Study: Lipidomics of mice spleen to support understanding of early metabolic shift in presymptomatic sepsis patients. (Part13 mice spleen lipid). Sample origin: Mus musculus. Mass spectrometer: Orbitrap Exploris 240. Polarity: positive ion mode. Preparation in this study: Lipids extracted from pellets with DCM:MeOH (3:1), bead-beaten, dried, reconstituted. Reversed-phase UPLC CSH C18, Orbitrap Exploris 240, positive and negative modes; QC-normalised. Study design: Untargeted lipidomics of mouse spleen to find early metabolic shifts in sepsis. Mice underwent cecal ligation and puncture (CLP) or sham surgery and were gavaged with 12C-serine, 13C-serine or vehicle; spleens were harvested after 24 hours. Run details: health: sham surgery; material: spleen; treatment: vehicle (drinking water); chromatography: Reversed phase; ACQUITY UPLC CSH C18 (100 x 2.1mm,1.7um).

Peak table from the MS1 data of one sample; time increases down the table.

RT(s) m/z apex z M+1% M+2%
339 650.470 3.5e5 1 47 -
339 572.489 3.4e5 1 43 -
340 516.426 6.1e5 1 37 9
340 933.127 4.1e5 1 86 88
340 917.145 3.2e5 1 80 88
340 521.381 3.2e5 1 26 -
340 612.200 1.8e6 1 54 39
340 968.260 1.7e6 1 87 81
340 940.229 1.7e6 1 91 75
340 954.244 6.3e5 1 85 79
340 544.457 3.1e5 1 36 -
341 877.160 3.4e5 1 79 65
342 902.576 2.5e6 1 50 17
342 754.564 1.7e6 1 51 15
342 698.499 1.4e6 1 39 10
342 885.549 4.8e5 1 55 20
342 907.531 3.5e5 1 62 -
342 923.497 2.3e5 1 49 -
343 726.531 5.2e5 1 53 -
343 531.408 3.1e5 1 38 -
343 625.519 3.0e5 1 47 -
343 604.497 2.9e5 1 44 -
343 740.547 2.8e5 1 55 -
344 852.555 4.8e5 1 44 -
344 840.575 3.4e5 - - -
344 228.105 2.3e5 - - -
344 784.513 2.1e6 1 51 15
344 763.182 5.1e5 - - -
344 762.507 5.1e5 1 40 -
344 832.295 3.3e5 - - -
344 741.196 2.6e5 1 68 -
344 802.535 2.5e5 1 58 -
345 812.523 6.7e5 1 56 12
345 816.575 2.2e5 1 53 -
346 878.249 3.2e5 1 85 83
346 714.214 1.1e6 1 63 50
346 801.162 4.8e5 1 63 66
346 857.129 3.1e5 1 58 76
347 864.232 1.2e6 1 80 69
348 686.470 4.0e5 1 43 -
348 804.553 4.3e5 1 53 -
348 613.380 2.6e5 - - -
348 669.156 2.3e5 1 66 -
350 933.127 6.7e5 1 69 76
350 919.149 3.9e5 - - -
350 877.159 3.1e5 1 77 77
350 858.483 2.4e5 1 62 -
350 940.229 2.4e6 1 83 81
350 954.244 1.0e6 1 88 73
350 917.147 3.9e5 - - -
350 918.146 3.8e5 - - -
352 689.559 1.4e6 1 41 12
352 788.269 3.5e5 1 79 59
352 790.575 3.2e5 1 63 -
352 914.545 2.5e5 1 77 43
352 222.113 2.2e5 - - -
352 371.101 2.4e6 1 31 18
352 445.120 7.9e5 1 38 29
353 668.263 4.1e5 1 67 -
353 355.070 3.7e5 - - -
353 647.145 3.7e5 1 55 61
353 525.046 2.7e5 3 70 -
353 654.247 2.0e6 1 61 43
353 856.585 1.0e6 1 63 19
353 878.575 5.6e5 1 60 21
354 810.528 9.5e5 1 41 -
354 417.330 2.2e5 1 35 -
355 368.389 3.7e5 1 31 -
355 517.903 3.5e5 2 73 -
355 832.294 2.1e5 - - -
356 792.553 3.6e5 1 68 16
357 760.512 5.4e5 1 55 -
358 790.212 1.7e6 1 69 62
358 804.226 6.8e5 1 72 59
358 783.110 5.4e5 1 69 58
358 745.154 2.7e5 - - -
358 746.154 2.6e5 - - -
358 767.135 2.2e5 1 62 56
359 818.242 5.1e5 1 74 53
359 692.523 2.4e5 1 56 -
359 747.152 2.2e5 1 64 21
359 670.242 9.3e5 1 59 -
359 577.127 2.7e5 1 48 31
359 778.536 2.4e5 1 54 -
363 972.164 3.7e5 1 75 64
365 686.187 2.6e6 - - -
365 595.136 2.1e6 1 55 46
365 687.185 2.0e6 - - -
365 828.552 1.2e6 1 56 -
365 723.142 8.5e5 1 59 78
365 730.245 7.3e5 1 75 46
365 689.185 4.9e5 1 34 -
366 857.588 8.2e5 - - -
368 738.506 1.3e6 - - -
369 883.279 2.4e6 1 41 -
369 853.166 1.6e6 - - -
369 223.064 1.4e6 - - -
369 897.298 1.3e6 - - -
369 901.261 9.4e5 - - -
369 891.276 2.6e6 - - -
369 371.101 2.4e6 1 41 -
369 445.120 1.9e6 - - -
369 902.264 9.6e5 - - -
369 212.810 9.2e5 - - -
369 415.037 6.5e5 - - -
370 851.113 2.5e6 - - -
370 857.202 2.3e6 1 54 -
370 285.009 2.3e6 - - -
370 853.357 2.2e6 - - -
370 212.566 1.8e6 - - -
370 360.029 1.5e6 - - -
370 213.065 1.3e6 - - -
370 248.059 1.2e6 - - -
370 227.449 1.2e6 - - -
370 268.978 2.7e6 - - -
370 225.043 1.9e6 - - -
370 429.089 1.7e6 - - -
370 212.816 1.3e6 - - -
370 281.051 1.1e6 - - -
371 835.231 1.3e6 - - -
371 912.309 1.1e6 - - -
372 832.583 1.6e6 1 59 -
372 914.197 9.1e5 - - -
372 308.026 8.2e5 - - -
373 718.538 7.0e5 - - -
374 564.251 1.7e6 1 58 38
374 842.591 9.8e5 - - -
374 791.578 2.6e5 - - -
376 519.139 8.3e5 1 49 27
376 376.295 3.1e5 2 55 -
376 288.922 2.9e5 - - -
376 609.188 8.3e5 1 46 34
376 751.583 7.6e5 1 49 -
378 716.229 3.9e5 1 66 41
378 664.485 2.4e5 - - -
378 758.276 6.9e5 - - -
378 579.106 6.3e5 1 50 37
378 728.231 4.0e5 - - -
378 890.575 3.7e5 - - -
378 729.230 3.5e5 - - -
378 790.569 2.3e5 - - -
379 707.169 1.4e6 1 72 52
379 563.074 7.1e5 1 54 37
379 759.277 6.1e5 1 61 37
380 475.003 2.8e5 - - -
380 802.163 2.8e5 - - -
380 819.172 1.1e6 - - -
380 820.173 1.1e6 1 77 -
380 968.261 5.5e5 1 74 72
380 729.123 3.3e5 1 68 47
380 878.241 3.2e5 - - -
380 857.129 3.2e5 1 87 -
380 989.216 2.8e5 - - -
380 954.242 2.7e5 1 83 78
380 803.160 2.4e5 - - -
381 726.530 2.5e6 1 53 15
381 864.228 1.8e6 1 86 63
381 912.197 1.7e6 1 86 69
381 740.548 1.1e6 1 46 -
381 804.551 1.0e6 1 47 -
381 681.472 8.1e5 1 47 16
381 940.229 5.6e5 - - -
381 941.230 5.4e5 1 81 50
381 739.526 4.2e5 - - -
381 841.154 4.0e5 1 76 69
381 725.514 2.4e5 - - -
381 752.885 2.4e5 - - -
381 724.514 2.2e5 - - -
382 801.161 4.0e5 - - -
382 879.242 3.9e5 1 59 -
382 866.523 3.0e5 1 37 -
382 822.172 3.7e5 1 62 -
382 859.128 2.6e5 - - -
383 810.601 3.9e5 1 52 -
383 786.529 2.9e5 1 46 -
384 987.216 4.2e5 1 85 -
384 986.216 4.2e5 - - -
385 714.507 2.9e5 1 57 26
385 450.431 7.6e5 1 32 -
387 629.217 4.5e5 - - -
387 413.299 2.3e5 - - -
387 522.150 1.2e6 1 42 32
387 856.585 4.5e5 - - -
387 654.247 3.7e5 1 61 39
388 788.232 2.5e5 - - -
388 789.233 2.5e5 1 70 -
388 560.903 2.3e5 2 78 -
389 760.201 1.4e6 1 66 59
389 892.259 4.9e5 - - -
389 893.260 4.6e5 1 76 49
389 519.139 2.6e5 - - -
390 888.595 2.9e5 - - -
390 779.232 2.8e5 - - -
391 671.242 2.7e5 - - -
391 670.240 3.8e5 - - -
392 593.158 5.2e5 1 58 -
392 389.397 3.8e5 - - -
392 528.411 2.3e5 - - -
393 758.276 2.2e6 1 76 57
393 655.195 7.9e5 1 57 34
